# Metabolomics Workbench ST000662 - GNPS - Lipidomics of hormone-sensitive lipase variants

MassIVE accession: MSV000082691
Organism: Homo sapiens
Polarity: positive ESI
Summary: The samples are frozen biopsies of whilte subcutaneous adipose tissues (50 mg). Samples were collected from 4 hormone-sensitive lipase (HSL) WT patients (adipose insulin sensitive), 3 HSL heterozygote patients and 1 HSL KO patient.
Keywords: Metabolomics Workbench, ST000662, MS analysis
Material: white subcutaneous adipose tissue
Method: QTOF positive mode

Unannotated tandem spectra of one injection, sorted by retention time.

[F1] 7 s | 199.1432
98.976: 100
140.002: 29
199.144: 28
158.012: 27
157.975: 17
157.097: 10
126.968: 6
54.989: 5
181.027: 4
97.992: 3
57.937: 3
144.954: 3
99.013: 3
56.968: 3
180.977: 3
138.968: 3
181.121: 3
96.998: 2

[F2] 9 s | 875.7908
875.788: 100
576.507: 22
602.523: 18
578.522: 17
575.504: 11
601.514: 8
577.519: 7
604.539: 3
858.746: 3
603.525: 3
813.685: 3
831.710: 2
832.098: 1
813.960: 1
814.387: 1
753.557: 1
794.310: 1
751.725: 1

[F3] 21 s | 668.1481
632.172: 100
668.149: 85
615.186: 17
659.372: 14
586.293: 10
570.320: 9
608.274: 8
614.154: 8
650.860: 8
573.153: 8
604.177: 7
570.176: 6
420.663: 5
552.543: 4
633.174: 4
589.146: 4
651.369: 4
659.870: 3

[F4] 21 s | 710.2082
710.199: 100
693.395: 89
616.192: 25
112.897: 23
675.399: 23
616.172: 23
692.363: 23
701.880: 21
322.711: 19
696.368: 19
679.859: 18
338.695: 17
701.847: 15
708.099: 15
671.353: 15
133.086: 14
700.885: 13
701.418: 11

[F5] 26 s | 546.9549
546.960: 100
448.985: 75
300.944: 73
136.939: 61
284.974: 50
486.875: 45
449.098: 43
382.942: 40
218.942: 36
160.902: 27
464.953: 27
202.968: 26
464.964: 24
176.877: 21
133.088: 21
486.946: 20
486.968: 18
353.214: 17

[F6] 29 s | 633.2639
616.177: 100
633.264: 77
571.179: 73
498.149: 54
615.167: 27
555.147: 19
560.146: 14
556.153: 14
573.156: 11
557.160: 7
618.155: 5
542.141: 4
525.176: 4
497.141: 4
574.159: 4
616.430: 3
511.161: 3
483.126: 3

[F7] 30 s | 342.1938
240.987: 100
342.189: 56
301.141: 56
165.090: 53
281.171: 48
325.201: 40
307.189: 39
301.074: 37
256.998: 33
324.153: 31
154.936: 29
289.180: 27
244.206: 25
282.165: 25
59.063: 24
198.955: 22
301.169: 21
325.275: 20

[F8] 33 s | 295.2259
195.036: 100
237.083: 98
116.968: 65
295.224: 23
134.978: 11
277.216: 10
101.110: 9
59.062: 5
149.025: 5
127.088: 5
212.140: 4
239.125: 4
169.105: 4
84.083: 4
253.093: 4
162.040: 4
217.043: 4
193.123: 3

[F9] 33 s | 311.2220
293.209: 100
311.218: 83
232.983: 47
251.179: 25
293.000: 23
275.201: 14
146.875: 13
148.889: 13
210.145: 9
127.084: 8
185.125: 7
59.066: 7
266.177: 6
269.126: 6
209.116: 5
251.130: 5
237.113: 5
251.048: 5

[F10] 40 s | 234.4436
86.099: 100
58.069: 10
234.445: 2

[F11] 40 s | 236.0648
86.099: 100
87.102: 81
58.069: 11
59.072: 5

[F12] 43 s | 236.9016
86.099: 100
87.102: 88
116.969: 42
195.036: 29
88.104: 22
58.069: 10
59.072: 4
134.979: 4
88.938: 2

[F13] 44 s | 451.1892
217.018: 100
257.163: 95
451.194: 47
390.975: 7
217.104: 2
410.182: 2

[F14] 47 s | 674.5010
616.176: 100
674.503: 88
614.180: 38
657.475: 20
557.162: 6
634.424: 5
175.132: 5
617.180: 4
233.175: 4
117.092: 3
615.182: 3
634.931: 3
291.218: 2
555.167: 2
639.450: 2

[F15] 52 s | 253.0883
195.036: 100
116.968: 80
59.064: 44
253.090: 10
134.979: 7
114.953: 3
152.989: 3
88.939: 3

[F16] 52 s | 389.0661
195.036: 100
116.968: 34
371.055: 18
389.065: 6
134.980: 5
152.988: 3
329.005: 2

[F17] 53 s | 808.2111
614.182: 100
808.212: 85
616.175: 13
557.168: 4
555.174: 2

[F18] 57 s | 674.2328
616.176: 100
614.181: 31
674.230: 22
557.164: 5

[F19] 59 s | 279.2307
149.023: 100
201.046: 27
158.995: 12
98.977: 11
205.087: 7
121.028: 6
219.017: 5
279.231: 4
173.053: 3
159.032: 3
171.036: 2

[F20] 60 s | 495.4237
495.429: 100
59.065: 19
437.372: 12
195.031: 10
217.013: 7
59.077: 5

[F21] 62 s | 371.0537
371.053: 100
195.036: 76
59.064: 52
116.969: 38
268.265: 34
329.007: 21
268.949: 14
129.054: 11
310.998: 10
315.135: 9
335.294: 8
293.001: 7
353.045: 6
232.982: 5
355.072: 5
184.856: 5
73.050: 5
353.306: 4

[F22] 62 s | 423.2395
214.989: 100
149.021: 94
362.925: 69
326.927: 69
195.037: 59
340.181: 59
322.171: 54
116.970: 39
59.061: 38
180.979: 24
279.164: 23
59.068: 22
236.135: 21
193.101: 19
256.999: 15
214.954: 13
196.946: 13
71.088: 12

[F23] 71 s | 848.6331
848.632: 100
831.608: 11
575.505: 7
549.486: 6
577.517: 3
175.133: 3
233.172: 2
603.535: 2
551.505: 2
117.091: 2
407.307: 1
655.134: 1
291.220: 1
465.342: 1
349.259: 1
59.053: 1
845.906: 1
655.170: 1

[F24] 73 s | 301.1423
301.142: 100
284.223: 15
180.977: 13
240.986: 10
188.996: 8
241.983: 6
260.067: 5
200.058: 5
59.063: 4
284.289: 4
98.976: 4
259.963: 4
142.085: 4
132.935: 4
174.936: 3
130.937: 3
259.162: 3
257.002: 3

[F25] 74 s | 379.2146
149.024: 100
214.953: 31
257.003: 24
258.943: 20
361.328: 17
249.081: 16
195.038: 14
361.272: 14
143.155: 13
278.145: 13
185.128: 13
261.149: 13
101.059: 13
55.059: 12
236.142: 12
296.137: 11
362.295: 9
338.211: 9

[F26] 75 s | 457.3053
457.305: 100
59.064: 35
396.989: 30
256.965: 24
439.281: 24
399.253: 14
397.247: 14
59.070: 12
296.197: 8
314.988: 7
239.007: 6
59.085: 6
195.046: 6
397.077: 5
195.031: 2

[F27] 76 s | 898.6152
898.612: 100
881.592: 11
601.528: 4
599.503: 4
291.234: 3
601.510: 3
881.757: 2
603.545: 2
133.085: 2
837.380: 1
755.459: 1
616.194: 1
247.204: 1
177.113: 1
600.515: 1
131.068: 1
837.049: 1
133.094: 1

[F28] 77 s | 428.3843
428.385: 100
59.064: 55
411.282: 11
327.079: 8
327.289: 6
234.130: 5
365.079: 4
195.032: 4
393.249: 3
369.164: 3
411.155: 2
410.274: 2
387.148: 2
383.330: 2
290.981: 1

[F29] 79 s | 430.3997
415.242: 100
59.063: 25
236.181: 24
372.059: 14
195.036: 8
237.077: 6
398.307: 5
355.186: 5
385.183: 2
166.091: 2

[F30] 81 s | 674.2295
616.178: 100
614.181: 26
674.229: 24
557.162: 4
